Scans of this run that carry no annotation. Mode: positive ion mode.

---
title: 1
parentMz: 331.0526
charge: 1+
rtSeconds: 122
peak_list:
  207.1001: 1
  225.0983: 14
  242.9694: 3
  251.1428: 2
  269.1053: 27
  271.2160: 4
  273.2194: 1
  287.1504: 100
  288.1601: 2
  293.0119: 1
  295.2489: 2
  313.3027: 3

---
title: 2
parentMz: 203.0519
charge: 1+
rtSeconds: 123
peak_list:
  71.0964: 3
  72.9346: 2
  105.0062: 6
  112.9263: 2
  114.1298: 10
  115.1565: 25
  120.0954: 10
  125.1483: 33
  133.1765: 44
  141.0753: 2
  143.0361: 68
  144.0562: 6
  146.1281: 3
  147.1744: 4
  150.1609: 5
  157.0574: 6
  159.1458: 16
  160.1103: 20
  171.0882: 10
  172.0904: 100
  175.1217: 31
  185.1247: 98
  186.2374: 21

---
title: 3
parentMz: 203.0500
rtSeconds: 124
peak_list:
  67.0177: 2
  71.0959: 8
  88.1130: 18
  104.9507: 4
  113.0144: 3
  116.0754: 65
  129.0821: 1
  130.1302: 6
  131.1743: 5
  132.1598: 2
  133.1385: 33
  134.0379: 8
  143.0360: 100
  144.1871: 2
  145.9927: 2
  147.1371: 4
  150.1247: 1
  157.0138: 3
  158.1417: 34
  159.1753: 18
  160.0705: 17
  161.1818: 7
  167.1704: 6
  171.0886: 8
  172.0889: 68
  172.8576: 2
  175.0654: 20
  185.1405: 99
  186.1490: 7
  188.1021: 3
  189.0714: 2

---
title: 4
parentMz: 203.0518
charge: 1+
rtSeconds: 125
peak_list:
  83.0966: 8
  100.1263: 38
  101.9409: 6
  105.1372: 2
  113.1439: 17
  115.0842: 45
  119.9064: 8
  121.0966: 2
  125.1673: 17
  128.1393: 2
  129.1547: 8
  131.1120: 2
  132.1609: 12
  133.1287: 30
  134.0863: 11
  143.1507: 89
  144.1687: 6
  146.1861: 11
  158.1731: 93
  159.1772: 38
  160.1790: 20
  161.1950: 8
  167.1093: 10
  169.1905: 3
  171.0023: 6
  172.2138: 100
  173.0891: 5
  175.0731: 39
  176.2253: 9
  184.0688: 17
  185.2144: 95
  186.1712: 27
  188.2104: 5
  189.2200: 4

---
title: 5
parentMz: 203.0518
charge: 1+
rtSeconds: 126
peak_list:
  63.0318: 3
  76.0375: 1
  95.1216: 5
  102.0973: 3
  113.1032: 8
  115.1372: 17
  126.1483: 15
  129.1600: 14
  133.1497: 20
  133.9639: 3
  139.1766: 4
  141.1636: 3
  142.1405: 1
  143.0784: 67
  143.8530: 2
  146.1762: 24
  147.1193: 4
  149.9983: 4
  155.0250: 2
  156.1610: 2
  156.8894: 16
  158.0602: 88
  159.1768: 9
  160.1411: 18
  161.1425: 6
  171.1961: 9
  172.1404: 100
  173.0923: 7
  175.1029: 47
  175.9976: 3
  185.1684: 70
  186.1746: 22

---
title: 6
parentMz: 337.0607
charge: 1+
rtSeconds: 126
peak_list:
  132.0627: 6
  138.1044: 7
  146.0527: 5
  160.1573: 3
  175.0899: 24
  178.0361: 4
  189.0816: 2
  190.0303: 2
  191.2143: 1
  203.1187: 100
  204.0617: 73
  205.0899: 2
  213.1042: 3
  217.1128: 65
  218.1797: 2
  221.1057: 13
  229.1054: 2
  231.1740: 1
  233.1105: 21
  235.0991: 3
  247.1266: 97
  248.1514: 2
  249.1622: 1
  261.2189: 2
  275.1224: 7
  277.0895: 3
  278.1499: 2
  279.1538: 65
  280.0941: 1
  291.1195: 15
  293.1680: 13
  319.1506: 3

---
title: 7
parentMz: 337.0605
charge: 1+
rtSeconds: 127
peak_list:
  132.0656: 7
  138.1125: 7
  146.0453: 4
  160.0859: 3
  175.0969: 22
  178.0551: 4
  189.0988: 2
  190.1050: 1
  203.1059: 100
  204.0307: 66
  205.0274: 2
  213.0817: 3
  217.0949: 64
  218.1954: 1
  221.1058: 11
  229.1501: 2
  231.1442: 1
  233.1049: 19
  235.1090: 3
  247.1358: 90
  248.1395: 2
  249.2041: 1
  261.0973: 2
  275.1136: 7
  277.1070: 3
  278.1125: 2
  279.1553: 60
  280.1742: 2
  291.1142: 15
  293.1677: 12
  319.1369: 3

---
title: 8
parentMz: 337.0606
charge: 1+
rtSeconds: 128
peak_list:
  132.0386: 7
  138.1039: 6
  146.0849: 4
  160.0957: 3
  175.1183: 23
  178.0517: 4
  189.1375: 2
  190.0492: 2
  191.1544: 1
  203.1159: 100
  204.0468: 72
  205.0746: 2
  213.0996: 2
  217.0981: 62
  218.0703: 2
  221.0905: 12
  229.1721: 1
  231.1187: 1
  233.1094: 20
  235.1234: 4
  247.1283: 91
  248.1245: 2
  261.1252: 2
  275.1537: 6
  277.1158: 3
  278.1338: 2
  279.1289: 64
  280.1376: 2
  291.1366: 17
  293.1791: 12
  319.1584: 3

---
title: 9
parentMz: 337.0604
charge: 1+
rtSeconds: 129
peak_list:
  132.0474: 6
  138.0859: 6
  146.0222: 4
  160.1577: 3
  175.0735: 23
  178.0422: 5
  189.0629: 2
  190.0017: 2
  203.0935: 100
  204.0229: 69
  205.0078: 2
  213.1522: 2
  217.0717: 65
  218.0691: 1
  221.0972: 12
  229.1036: 2
  233.0752: 18
  235.0775: 3
  247.1154: 94
  248.1147: 3
  249.1299: 2
  261.1092: 2
  275.1042: 7
  276.9539: 3
  278.0677: 2
  279.1096: 62
  280.1336: 2
  291.1111: 14
  292.1795: 1
  293.1358: 10
  319.1128: 3

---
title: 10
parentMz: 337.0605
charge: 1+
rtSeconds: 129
peak_list:
  132.0464: 8
  138.0989: 6
  146.1677: 4
  160.0699: 2
  174.0663: 1
  175.1187: 22
  178.0541: 4
  189.1846: 1
  190.1189: 2
  203.1167: 100
  204.0467: 72
  205.1432: 2
  213.0941: 2
  217.1187: 67
  221.1091: 12
  229.0898: 2
  231.1367: 2
  233.0817: 21
  235.1299: 4
  247.1570: 98
  248.1277: 2
  249.1008: 1
  261.1233: 2
  275.1360: 7
  277.1413: 4
  278.1427: 2
  279.1512: 67
  291.1394: 16
  293.1549: 12
  319.2533: 3

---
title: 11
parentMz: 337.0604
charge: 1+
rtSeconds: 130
peak_list:
  132.0536: 8
  138.0973: 8
  146.0523: 4
  160.0579: 4
  175.0681: 23
  177.9862: 4
  187.0134: 1
  189.0938: 2
  190.0774: 2
  203.0825: 100
  204.0025: 72
  205.0176: 3
  213.0627: 3
  217.0615: 66
  218.0310: 2
  221.0883: 12
  229.1746: 1
  231.1643: 1
  233.0624: 19
  235.1097: 4
  247.1048: 100
  248.0546: 2
  249.1447: 1
  261.1058: 2
  275.1311: 7
  277.1081: 3
  278.1862: 2
  279.1137: 70
  280.0970: 2
  291.1150: 15
  292.0842: 1
  293.1208: 12
  319.2557: 3

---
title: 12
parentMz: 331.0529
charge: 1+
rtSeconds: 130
peak_list:
  225.0391: 13
  243.1305: 2
  251.1116: 1
  269.0840: 27
  270.9566: 3
  273.1952: 1
  285.1820: 1
  287.0900: 100
  287.7251: 3

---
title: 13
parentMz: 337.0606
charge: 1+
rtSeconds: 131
peak_list:
  132.0701: 8
  138.0919: 8
  146.0477: 4
  160.0363: 3
  175.0644: 24
  178.0028: 4
  187.0734: 1
  189.0448: 1
  190.0305: 2
  191.0700: 1
  203.0837: 100
  204.0345: 73
  205.0274: 2
  213.0844: 3
  217.0787: 63
  218.0515: 2
  221.1068: 12
  229.2322: 2
  231.1481: 1
  233.0831: 21
  235.1389: 3
  247.1094: 95
  248.1346: 2
  261.0837: 2
  275.1339: 7
  277.1201: 3
  278.1201: 2
  279.1427: 63
  280.2139: 2
  291.1119: 16
  292.1786: 1
  293.1464: 12
  319.1696: 2

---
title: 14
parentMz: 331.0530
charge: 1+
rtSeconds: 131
peak_list:
  207.0703: 1
  225.1023: 12
  227.1822: 1
  243.0793: 2
  251.1960: 1
  269.1530: 29
  271.1260: 4
  273.1958: 1
  287.1743: 100
  313.2628: 2

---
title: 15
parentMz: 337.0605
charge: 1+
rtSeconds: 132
peak_list:
  132.0307: 7
  138.0987: 7
  146.0309: 5
  160.0572: 4
  175.0707: 23
  178.0630: 4
  189.1505: 2
  190.0113: 2
  203.0981: 100
  204.0327: 73
  205.0780: 2
  213.0317: 3
  217.0759: 60
  217.9969: 2
  221.0984: 14
  229.0802: 2
  231.1919: 1
  233.0909: 20
  235.1188: 4
  247.1215: 96
  248.0571: 3
  249.1563: 1
  261.1043: 2
  275.1023: 8
  277.1313: 3
  278.0996: 2
  279.1253: 65
  280.2059: 2
  291.0817: 16
  293.1328: 11
  319.1642: 3

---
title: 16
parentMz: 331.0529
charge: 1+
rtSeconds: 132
peak_list:
  207.0404: 1
  225.1008: 13
  243.1847: 1
  251.2467: 2
  269.1043: 31
  271.0365: 4
  273.1097: 1
  287.1323: 100
  288.0539: 1
  295.1662: 1
  313.3270: 2

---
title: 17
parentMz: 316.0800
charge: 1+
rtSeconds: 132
peak_list:
  138.1835: 32
  154.1459: 22
  155.1134: 1
  156.1610: 15
  163.2085: 9
  165.2095: 1
  168.1788: 7
  183.1142: 11
  195.1325: 18
  197.2255: 2
  199.1354: 4
  207.1762: 8
  209.1362: 1
  211.1703: 27
  212.1557: 3
  213.1833: 8
  225.1691: 13
  239.1876: 100
  240.1747: 6
  253.2267: 33
  254.2393: 2
  255.2289: 10
  258.1495: 22
  269.1791: 1
  271.1873: 34
  272.1369: 2
  297.1740: 4

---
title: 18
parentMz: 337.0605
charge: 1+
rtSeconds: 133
peak_list:
  132.0491: 8
  138.1071: 6
  146.0795: 5
  160.0797: 3
  175.1028: 23
  178.0497: 4
  189.0558: 2
  190.1124: 1
  203.0910: 100
  204.0418: 73
  205.0252: 2
  213.1126: 2
  217.1164: 65
  218.1800: 1
  221.0842: 10
  229.1155: 2
  233.0899: 21
  235.1240: 3
  247.1367: 89
  248.1317: 2
  261.2017: 2
  275.1471: 5
  277.0936: 3
  278.1334: 2
  279.1608: 65
  280.1567: 2
  291.1469: 15
  293.1786: 12
  319.1610: 3

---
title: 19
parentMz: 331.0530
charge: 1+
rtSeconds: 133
peak_list:
  207.0327: 1
  225.1022: 12
  243.2298: 2
  251.1475: 2
  269.1026: 29
  271.1272: 3
  273.0927: 2
  287.1406: 100
  313.2814: 1

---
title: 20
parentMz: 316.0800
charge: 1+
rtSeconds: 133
peak_list:
  154.1507: 24
  156.1639: 16
  165.2134: 2
  166.1987: 3
  168.1751: 8
  183.0902: 12
  193.2330: 2
  195.1294: 18
  196.2111: 1
  197.1444: 3
  199.1489: 5
  207.1589: 10
  209.1167: 1
  211.1594: 31
  212.1686: 4
  213.1980: 9
  225.1588: 15
  239.1659: 100
  240.1592: 8
  253.2040: 33
  254.2409: 1
  255.2068: 9
  256.2541: 39
  258.1592: 23
  269.1810: 1
  271.1571: 35
  272.1542: 2
  297.1623: 4

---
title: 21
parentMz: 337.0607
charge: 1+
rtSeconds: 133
peak_list:
  132.0736: 7
  138.1012: 7
  146.0720: 5
  160.0796: 3
  174.0821: 1
  175.0891: 22
  178.0363: 4
  189.1010: 2
  190.0464: 1
  203.1168: 100
  204.0285: 71
  205.0507: 1
  213.0989: 2
  217.1021: 63
  218.0837: 1
  221.1049: 11
  229.0946: 2
  233.0907: 21
  235.1166: 3
  247.1171: 93
  248.1019: 3
  249.1389: 1
  261.1208: 2
  275.1433: 7
  277.1438: 2
  278.1751: 2
  279.1347: 62
  280.2482: 1
  291.1273: 15
  293.1677: 12
  319.1705: 3

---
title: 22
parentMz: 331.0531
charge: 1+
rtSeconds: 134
peak_list:
  207.0362: 1
  225.0803: 11
  243.1418: 2
  251.1008: 2
  269.1061: 29
  271.1065: 3
  287.1412: 100

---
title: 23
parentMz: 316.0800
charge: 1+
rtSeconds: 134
peak_list:
  110.1092: 3
  124.1645: 4
  136.1689: 17
  138.1734: 32
  139.1434: 1
  154.1211: 21
  156.1342: 16
  163.1815: 9
  165.1758: 2
  166.1862: 3
  167.1696: 1
  168.1156: 7
  179.2258: 2
  181.1775: 13
  183.0808: 12
  193.0876: 1
  195.0818: 18
  197.0958: 2
  199.1723: 5
  207.1118: 9
  209.1242: 1
  211.1024: 30
  212.1195: 4
  213.1258: 10
  225.1548: 15
  239.1434: 100
  240.1221: 7
  253.1814: 30
  254.1843: 2
  255.1928: 10
  258.1390: 20
  269.1918: 1
  271.1528: 35
  272.2237: 1
  297.1041: 4

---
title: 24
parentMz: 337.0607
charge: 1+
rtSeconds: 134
peak_list:
  132.0390: 7
  138.1171: 8
  146.0342: 4
  160.0784: 4
  175.0909: 23
  178.1162: 4
  189.1584: 2
  190.0469: 2
  203.1075: 100
  204.0131: 75
  205.0683: 2
  213.0642: 2
  217.0797: 63
  218.0371: 2
  221.0720: 12
  229.1848: 1
  233.0990: 21
  235.0488: 3
  247.1008: 98
  248.0483: 2
  249.1405: 1
  261.1856: 2
  275.1381: 7
  277.1544: 2
  278.1372: 2
  279.1252: 62
  280.1435: 2
  291.0968: 15
  292.1587: 1
  293.1603: 12
  319.1472: 3

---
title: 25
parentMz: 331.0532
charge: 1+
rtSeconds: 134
peak_list:
  207.1222: 1
  225.0715: 11
  243.1730: 1
  251.0786: 2
  269.1163: 27
  271.1288: 2
  287.1111: 100
  313.3152: 1

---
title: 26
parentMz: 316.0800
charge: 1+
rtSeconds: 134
peak_list:
  124.1350: 5
  154.1105: 24
  156.1383: 15
  163.1941: 9
  165.2106: 2
  166.2029: 3
  168.1295: 7
  179.1407: 2
  181.1849: 12
  183.0811: 14
  195.1168: 19
  196.1997: 1
  197.1721: 2
  199.1164: 5
  207.1661: 7
  211.1201: 31
  212.1275: 4
  213.1648: 8
  225.1511: 17
  239.1728: 100
  240.1168: 7
  253.1996: 33
  254.2178: 2
  255.2285: 9
  256.2430: 38
  258.1833: 19
  269.2210: 1
  271.1525: 35
  272.1967: 2
  297.1441: 4

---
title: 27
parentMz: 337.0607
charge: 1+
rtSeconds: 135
peak_list:
  132.0424: 7
  138.1127: 7
  146.0635: 4
  160.1833: 3
  174.0454: 1
  175.0948: 25
  178.0704: 4
  189.1425: 2
  190.0742: 2
  203.1160: 100
  204.0481: 75
  205.0587: 2
  213.2180: 3
  217.0963: 66
  218.2374: 2
  221.0904: 12
  229.1003: 1
  231.1710: 1
  233.1115: 23
  235.0972: 3
  247.1464: 94
  248.1132: 2
  249.1602: 1
  261.1875: 2
  275.1118: 7
  277.1168: 3
  278.1294: 3
  279.1532: 63
  280.1342: 2
  291.1562: 16
  293.1886: 13
  319.0698: 3

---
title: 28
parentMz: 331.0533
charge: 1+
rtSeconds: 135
peak_list:
  225.1114: 10
  243.1885: 2
  251.1763: 2
  269.1269: 23
  271.0589: 3
  287.1703: 100
  313.3469: 1

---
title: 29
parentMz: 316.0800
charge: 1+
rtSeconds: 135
peak_list:
  154.1671: 21
  156.1770: 15
  168.1688: 7
  183.1323: 10
  193.1453: 1
  195.1249: 18
  197.2212: 2
  199.1516: 4
  207.1482: 8
  209.1401: 1
  211.1432: 28
  212.1447: 3
  213.1617: 8
  225.1982: 15
  239.1725: 100
  240.1628: 7
  253.2294: 34
  254.3012: 1
  255.2123: 9
  256.2887: 34
  258.1904: 14
  269.2001: 1
  271.1596: 33
  272.1952: 1
  297.1653: 5

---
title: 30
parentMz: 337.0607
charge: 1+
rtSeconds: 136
peak_list:
  132.0457: 7
  138.1057: 7
  146.0615: 4
  160.0817: 3
  175.1058: 24
  178.0214: 3
  187.1654: 1
  189.1257: 1
  190.1532: 2
  191.1340: 1
  203.0978: 100
  204.0206: 70
  205.0465: 3
  213.1238: 2
  217.0997: 66
  218.1047: 1
  221.1053: 12
  229.1500: 2
  231.1973: 2
  233.1075: 20
  235.0757: 3
  247.1281: 97
  248.1376: 2
  249.2444: 1
  261.1732: 2
  275.1614: 8
  277.1501: 2
  278.1649: 3
  279.1327: 64
  280.0652: 3
  291.1045: 15
  293.1567: 13
  319.0763: 3

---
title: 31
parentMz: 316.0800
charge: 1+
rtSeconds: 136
peak_list:
  154.1363: 22
  155.1555: 1
  156.1596: 16
  165.1734: 2
  167.1722: 1
  168.1739: 8
  179.2102: 2
  183.0919: 14
  193.1945: 1
  195.1161: 19
  196.0484: 1
  197.1170: 3
  199.1383: 5
  207.1443: 8
  209.2192: 1
  211.1498: 29
  212.1656: 4
  213.1837: 8
  225.1852: 15
  239.1687: 100
  240.1784: 7
  253.2307: 34
  254.2172: 2
  255.2396: 9
  256.2054: 33
  258.2009: 22
  269.1798: 2
  271.1793: 33
  272.1988: 2
  297.2202: 4

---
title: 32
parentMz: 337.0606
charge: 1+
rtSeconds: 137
peak_list:
  132.0429: 8
  138.1169: 7
  146.0638: 4
  160.1623: 4
  175.1098: 22
  178.0717: 5
  189.0918: 2
  190.0386: 2
  191.1469: 1
  203.1058: 100
  204.0312: 74
  205.0414: 2
  213.1162: 3
  217.1060: 68
  221.1021: 13
  229.0614: 1
  231.1956: 1
  233.1001: 20
  235.1060: 3
  247.1089: 97
  248.1130: 3
  261.1455: 2
  275.1440: 7
  277.1035: 3
  278.1420: 3
  279.1374: 65
  280.1002: 1
  291.1112: 17
  293.1691: 12
  319.1150: 3

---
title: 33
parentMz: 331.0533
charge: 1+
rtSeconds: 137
peak_list:
  207.0696: 1
  225.0844: 12
  243.1826: 1
  251.0732: 1
  269.0807: 26
  271.0756: 3
  287.1257: 100
  313.3297: 1

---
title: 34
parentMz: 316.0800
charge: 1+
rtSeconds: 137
peak_list:
  156.1734: 16
  166.2109: 4
  168.1871: 7
  183.1483: 12
  193.1523: 1
  195.1705: 18
  196.1331: 1
  197.1426: 2
  199.1509: 4
  207.1764: 9
  209.1749: 2
  211.1589: 32
  212.1558: 4
  213.2187: 9
  225.2122: 16
  226.2407: 1
  239.1869: 100
  240.1933: 7
  253.2465: 36
  254.2248: 2
  255.2652: 11
  258.2009: 20
  269.2587: 2
  271.1780: 38
  272.1614: 2
  297.1901: 5

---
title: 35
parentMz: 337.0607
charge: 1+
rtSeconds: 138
peak_list:
  132.0612: 8
  138.0936: 7
  146.0728: 5
  160.0910: 3
  175.0805: 22
  178.0691: 4
  187.0620: 1
  189.1287: 2
  190.1194: 2
  191.0583: 1
  203.0895: 100
  204.0198: 69
  205.0509: 2
  213.0749: 3
  217.1106: 72
  221.0918: 13
  229.1002: 1
  231.1751: 1
  233.1075: 20
  235.0806: 3
  247.1116: 95
  248.1361: 2
  249.1513: 2
  261.0912: 2
  275.1591: 7
  277.1041: 3
  278.1378: 2
  279.1353: 68
  280.1472: 2
  291.1175: 17
  293.1600: 12
  319.1709: 2

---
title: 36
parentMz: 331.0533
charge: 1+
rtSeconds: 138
peak_list:
  225.0566: 12
  227.2059: 1
  251.1897: 2
  269.0990: 27
  271.0899: 3
  273.1851: 1
  287.1038: 100

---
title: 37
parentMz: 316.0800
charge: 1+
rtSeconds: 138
peak_list:
  138.1789: 5
  154.1052: 3
  156.1288: 3
  163.1929: 1
  168.1283: 1
  183.0686: 2
  195.1115: 3
  207.0885: 1
  211.1207: 4
  213.1529: 1
  225.1562: 2
  239.1414: 15
  240.1259: 1
  253.1938: 5
  255.1853: 1
  256.1963: 5
  257.3245: 100
  258.1263: 4
  271.1385: 5

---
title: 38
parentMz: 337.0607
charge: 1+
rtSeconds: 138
peak_list:
  132.1005: 8
  138.1059: 7
  146.0688: 4
  160.0967: 4
  175.1162: 22
  178.0659: 3
  189.1749: 2
  190.0319: 2
  203.1266: 100
  204.0471: 69
  205.0645: 2
  213.1142: 2
  217.1146: 66
  221.1177: 12
  229.1233: 2
  231.0974: 1
  233.1155: 20
  235.1532: 4
  247.1401: 90
  248.1115: 2
  249.1563: 1
  261.2043: 2
  275.1355: 7
  277.1311: 3
  278.1739: 2
  279.1426: 62
  280.2109: 1
  291.1696: 15
  293.1750: 12
  319.1786: 3

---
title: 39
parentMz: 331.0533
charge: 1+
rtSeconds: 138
peak_list:
  207.1169: 1
  225.1007: 12
  251.0466: 2
  269.0980: 25
  271.1245: 4
  285.1443: 1
  287.1464: 100
  313.2105: 2

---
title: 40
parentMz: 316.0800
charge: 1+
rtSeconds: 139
peak_list:
  138.1751: 31
  154.1376: 23
  156.1455: 16
  160.1797: 1
  163.1952: 8
  166.1979: 4
  168.1255: 8
  179.2127: 2
  181.1852: 12
  183.1055: 12
  193.2173: 1
  195.1083: 18
  197.1308: 2
  199.1232: 6
  207.1366: 9
  209.1177: 1
  211.1409: 31
  212.0986: 4
  213.1321: 9
  225.1467: 16
  226.1099: 1
  239.1718: 100
  240.1331: 7
  253.2112: 33
  254.2087: 1
  255.2545: 10
  256.2409: 42
  258.1490: 22
  269.1900: 2
  271.1524: 34
  272.1429: 2
  297.1760: 4

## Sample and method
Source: Homo sapiens
Mass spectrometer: LTQ Orbitrap Velos (Thermo Scientific)
This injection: material: maternal plasma
Dataset: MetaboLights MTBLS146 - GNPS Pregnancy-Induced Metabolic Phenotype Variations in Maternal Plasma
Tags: Homo sapiens
Repository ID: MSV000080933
